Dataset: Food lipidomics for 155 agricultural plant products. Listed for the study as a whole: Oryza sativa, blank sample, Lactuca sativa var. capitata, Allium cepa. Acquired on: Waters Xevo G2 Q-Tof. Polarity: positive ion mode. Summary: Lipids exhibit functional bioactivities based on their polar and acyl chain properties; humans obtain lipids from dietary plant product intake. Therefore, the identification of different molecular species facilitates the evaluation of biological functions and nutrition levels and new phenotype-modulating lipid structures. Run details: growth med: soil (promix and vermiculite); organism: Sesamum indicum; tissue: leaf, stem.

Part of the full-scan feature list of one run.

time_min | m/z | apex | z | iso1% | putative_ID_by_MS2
2.37 | 561.376 | 3.7e3 | - | - |
2.37 | 534.361 | 3.3e3 | 1 | 29 |
2.45 | 784.472 | 6.9e3 | - | - |
2.45 | 680.481 | 4.3e3 | - | - |
2.46 | 1154.328 | 1.2e4 | - | - |
2.46 | 1155.002 | 8.3e3 | - | - |
2.47 | 638.436 | 9.4e3 | - | - |
2.47 | 814.516 | 4.0e3 | - | - |
2.47 | 790.519 | 3.5e3 | - | - |
2.51 | 748.474 | 9.6e3 | - | - |
2.51 | 590.394 | 3.2e3 | 1 | 35 |
2.54 | 562.357 | 2.0e6 | 1 | 30 | C28H52NO10+
2.54 | 545.330 | 2.6e5 | 1 | 31 | C28H49O10+
2.54 | 1106.681 | 1.1e5 | 1 | 64 | C56H100NO20+
2.54 | 203.055 | 1.1e5 | 1 | 10 |
2.54 | 381.299 | 1.0e5 | 1 | 26 |
2.54 | 485.309 | 3.8e4 | 1 | 32 |
2.54 | 425.289 | 3.4e4 | - | - |
2.54 | 603.384 | 2.7e4 | - | - |
2.54 | 265.253 | 2.1e4 | - | - |
2.54 | 1111.637 | 2.0e4 | 1 | 66 |
2.54 | 441.320 | 1.8e4 | 1 | 34 |
2.54 | 563.284 | 9.3e3 | - | - |
2.58 | 600.414 | 3.8e4 | - | - |
2.58 | 567.311 | 1.1e4 | 1 | 32 |
2.58 | 678.467 | 4.9e3 | - | - |
2.58 | 637.425 | 3.3e3 | - | - |
2.58 | 266.260 | 2.5e3 | - | - |
2.58 | 679.458 | 1.9e3 | - | - |
2.61 | 339.288 | 6.4e4 | 1 | 24 | C21H39O3+
2.61 | 434.346 | 2.2e4 | 1 | 31 |
2.61 | 399.309 | 1.8e4 | 1 | 16 |
2.61 | 828.535 | 1.5e4 | 1 | 50 |
2.61 | 798.485 | 5.9e3 | - | - |
2.61 | 824.547 | 3.0e3 | 1 | 42 |
2.61 | 841.548 | 1.9e3 | - | - |
2.65 | 588.371 | 4.3e3 | 1 | 36 |
2.65 | 439.305 | 2.8e3 | - | - |
2.69 | 576.371 | 1.3e5 | 1 | 31 | C29H54NO10+
2.71 | 601.422 | 1.8e5 | 1 | 44 | C40H57O4+
2.71 | 583.413 | 1.9e4 | - | - |
2.71 | 581.328 | 5.0e3 | - | - |
2.71 | 618.419 | 2.3e3 | - | - |
2.71 | 565.405 | 1.9e3 | - | - |
2.75 | 548.377 | 9.8e3 | - | - |
2.78 | 476.356 | 2.3e5 | 1 | 30 | C25H50NO7+
2.78 | 381.298 | 2.3e5 | 1 | 27 |
2.78 | 441.319 | 9.1e4 | 1 | 30 |
2.78 | 800.505 | 1.2e4 | 1 | 40 |
2.78 | 459.330 | 1.1e4 | - | - |
2.78 | 804.535 | 1.1e4 | 1 | 40 |
2.78 | 518.399 | 9.8e3 | - | - |
2.78 | 481.312 | 9.8e3 | 1 | 34 |
2.78 | 842.551 | 8.4e3 | 1 | 55 |
2.78 | 490.371 | 6.3e3 | - | - |
2.78 | 504.386 | 6.1e3 | - | - |
2.78 | 117.055 | 4.5e3 | - | - |
2.78 | 385.332 | 2.3e3 | - | - |
2.81 | 762.488 | 2.0e4 | - | - |
2.88 | 584.414 | 9.7e3 | - | - |
2.88 | 433.797 | 1.8e3 | - | - |
2.90 | 848.577 | 4.8e3 | - | - |
2.90 | 599.409 | 3.5e3 | - | - |
2.90 | 310.309 | 1.7e3 | - | - |
2.93 | 590.387 | 3.2e5 | 1 | 34 |
2.93 | 573.362 | 4.1e4 | - | - |
2.93 | 631.413 | 1.3e4 | - | - |
2.93 | 203.056 | 1.2e4 | - | - |
2.93 | 1167.702 | 1.1e4 | - | - |
2.93 | 490.372 | 1.1e4 | - | - |
2.93 | 409.330 | 1.1e4 | - | - |
2.93 | 395.313 | 8.6e3 | - | - |
2.93 | 818.550 | 7.4e3 | 1 | 28 |
2.93 | 595.345 | 7.1e3 | 1 | 41 |
2.93 | 513.342 | 4.1e3 | 1 | 37 |
2.93 | 618.419 | 2.9e3 | 1 | 58 |
2.97 | 776.502 | 2.1e4 | - | - |
2.97 | 824.550 | 1.1e4 | 1 | 45 |
2.97 | 611.464 | 1.0e4 | - | - |
2.97 | 773.515 | 9.7e3 | - | - |
2.97 | 806.532 | 5.5e3 | 1 | 47 |
2.97 | 789.517 | 3.1e3 | 1 | 55 |
2.97 | 827.379 | 2.6e3 | - | - |
3.00 | 518.365 | 2.8e4 | 1 | 30 | C27H52NO8+
3.00 | 159.066 | 3.7e3 | - | - |
3.00 | 789.509 | 2.8e3 | 1 | 62 |
3.02 | 367.318 | 1.2e4 | 1 | 25 |
3.02 | 462.377 | 6.7e3 | 1 | 27 |
3.02 | 427.341 | 4.1e3 | - | - |
3.07 | 585.425 | 1.9e4 | 1 | 39 |
3.07 | 604.404 | 1.4e4 | 1 | 36 |
3.07 | 850.589 | 6.8e3 | 1 | 49 |
3.09 | 584.417 | 9.0e3 | - | - |
3.09 | 808.549 | 8.3e3 | 1 | 42 |
3.12 | 391.282 | 4.4e4 | 1 | 24 |
3.12 | 149.023 | 1.5e4 | - | - |
3.12 | 167.034 | 7.9e3 | 1 | 8 |
3.12 | 279.159 | 6.3e3 | 1 | 18 |
3.12 | 434.798 | 2.3e3 | - | - |
3.12 | 450.352 | 1.8e3 | - | - |
3.14 | 209.080 | 2.3e3 | - | - |
3.14 | 424.790 | 2.2e3 | - | - |
3.18 | 504.387 | 5.2e4 | 1 | 31 | C27H54NO7+
3.18 | 409.329 | 3.0e4 | 1 | 30 |
3.18 | 469.350 | 1.5e4 | 1 | 29 |
3.18 | 518.404 | 3.9e3 | - | - |
3.18 | 371.312 | 3.2e3 | - | - |
3.18 | 532.416 | 3.1e3 | - | - |
3.18 | 545.412 | 2.8e3 | - | - |
3.18 | 395.366 | 2.5e3 | - | - |
3.19 | 809.553 | 3.6e3 | 1 | 38 |
3.19 | 848.577 | 3.3e3 | 1 | 68 |
3.19 | 800.544 | 2.6e3 | 1 | 71 |
3.22 | 856.520 | 1.1e5 | 1 | 53 | C45H78NO12S+
3.22 | 826.591 | 8.6e3 | - | - |
3.22 | 806.532 | 2.7e3 | - | - |
3.22 | 430.801 | 2.1e3 | - | - |
3.24 | 784.544 | 1.7e4 | 1 | 50 |
3.24 | 422.800 | 2.2e3 | - | - |
3.26 | 312.325 | 1.8e4 | - | - |
3.26 | 926.579 | 1.5e4 | 1 | 51 |
3.26 | 383.365 | 1.3e4 | 1 | 34 |
3.26 | 580.455 | 7.0e3 | 1 | 26 |
3.26 | 454.796 | 2.9e3 | 2 | 46 |
3.28 | 618.419 | 1.9e4 | 1 | 33 |
3.28 | 601.400 | 3.3e3 | - | - |
3.31 | 395.366 | 4.6e3 | - | - |
3.31 | 738.505 | 8.5e3 | - | - |
3.31 | 739.499 | 3.4e3 | - | - |
3.32 | 852.609 | 1.8e3 | 1 | 48 |
3.35 | 425.798 | 4.7e3 | 2 | 55 |
3.35 | 546.396 | 2.5e3 | - | - |
3.35 | 338.341 | 5.6e4 | 1 | 29 |
3.35 | 321.315 | 1.8e3 | - | - |
3.36 | 850.592 | 6.6e3 | 1 | 55 |
3.36 | 808.548 | 5.0e3 | 1 | 39 |
3.36 | 818.556 | 2.6e3 | 1 | 52 |
3.36 | 1102.276 | 1.9e3 | - | - |
3.39 | 397.381 | 4.3e4 | 1 | 30 | C29H49+
3.39 | 858.538 | 4.0e4 | - | - |
3.39 | 940.595 | 2.9e4 | - | - |
3.39 | 594.471 | 2.6e4 | 1 | 39 | C35H64NO6+
3.39 | 820.535 | 2.0e3 | - | - |
3.42 | 929.603 | 4.0e3 | - | - |
3.42 | 952.599 | 2.7e3 | - | - |
3.42 | 788.524 | 2.0e3 | - | - |
3.45 | 419.314 | 2.7e3 | - | - |
3.47 | 551.423 | 2.9e5 | 1 | 43 |
3.47 | 568.425 | 5.0e4 | - | - |
3.47 | 569.431 | 4.1e4 | 1 | 36 |
3.47 | 613.422 | 1.1e4 | - | - |
3.47 | 533.414 | 6.3e3 | - | - |
3.47 | 459.362 | 5.2e3 | - | - |
3.47 | 345.258 | 4.1e3 | - | - |
3.47 | 627.471 | 3.6e3 | - | - |
3.47 | 549.406 | 1.9e3 | - | - |
3.50 | 834.537 | 1.4e5 | 1 | 51 |
3.50 | 764.528 | 4.2e4 | - | - |
3.50 | 567.418 | 1.4e4 | - | - |
3.50 | 586.437 | 8.3e3 | - | - |
3.50 | 740.520 | 8.2e3 | - | - |
3.50 | 784.547 | 7.5e3 | 1 | 17 |
3.50 | 707.462 | 2.2e3 | - | - |
3.50 | 550.416 | 1.9e3 | - | - |
3.50 | 322.266 | 1.7e3 | - | - |
3.53 | 956.618 | 1.9e5 | - | - |
3.53 | 613.480 | 5.3e4 | 1 | 39 |
3.53 | 757.526 | 3.5e3 | - | - |
3.53 | 752.517 | 3.3e3 | - | - |
3.53 | 335.258 | 3.1e3 | - | - |
3.57 | 572.473 | 1.7e4 | - | - |
3.61 | 778.535 | 5.6e5 | 1 | 48 | PC 36:6, C44H76NO8P [M+H]+
3.61 | 930.612 | 5.3e4 | - | - |
3.61 | 1523.030 | 7.1e3 | - | - |
3.61 | 776.516 | 3.8e3 | - | - |
3.61 | 811.543 | 2.2e3 | - | - |
3.64 | 762.524 | 4.1e4 | 1 | 41 | C40H73O10P [M+NH4]+
3.64 | 573.485 | 3.6e4 | 1 | 38 |
3.64 | 745.499 | 2.3e4 | - | - |
3.64 | 738.496 | 6.5e3 | - | - |
3.64 | 1525.038 | 2.9e3 | 1 | 26 |
3.68 | 766.540 | 3.4e4 | 1 | 52 |
3.68 | 836.545 | 2.8e4 | - | - |
3.68 | 726.504 | 2.4e4 | 1 | 47 |
3.68 | 790.544 | 9.5e3 | - | - |
3.68 | 597.483 | 6.3e3 | - | - |
3.68 | 1487.009 | 4.2e3 | 1 | 69 |
3.71 | 551.422 | 5.2e4 | 1 | 43 |
3.71 | 754.535 | 4.0e4 | 1 | 47 |
3.71 | 568.425 | 2.0e4 | 1 | 55 |
3.71 | 958.628 | 1.6e4 | - | - |
3.71 | 576.506 | 7.4e3 | - | - |
3.71 | 700.485 | 4.9e3 | - | - |
3.71 | 424.788 | 2.4e3 | - | - |
3.71 | 585.431 | 2.4e3 | - | - |
3.71 | 798.558 | 1.8e3 | 1 | 43 |
3.75 | 848.584 | 2.8e3 | 1 | 49 |
3.75 | 846.577 | 2.6e3 | - | - |
3.75 | 835.574 | 2.1e3 | - | - |
3.75 | 712.490 | 2.0e3 | - | - |
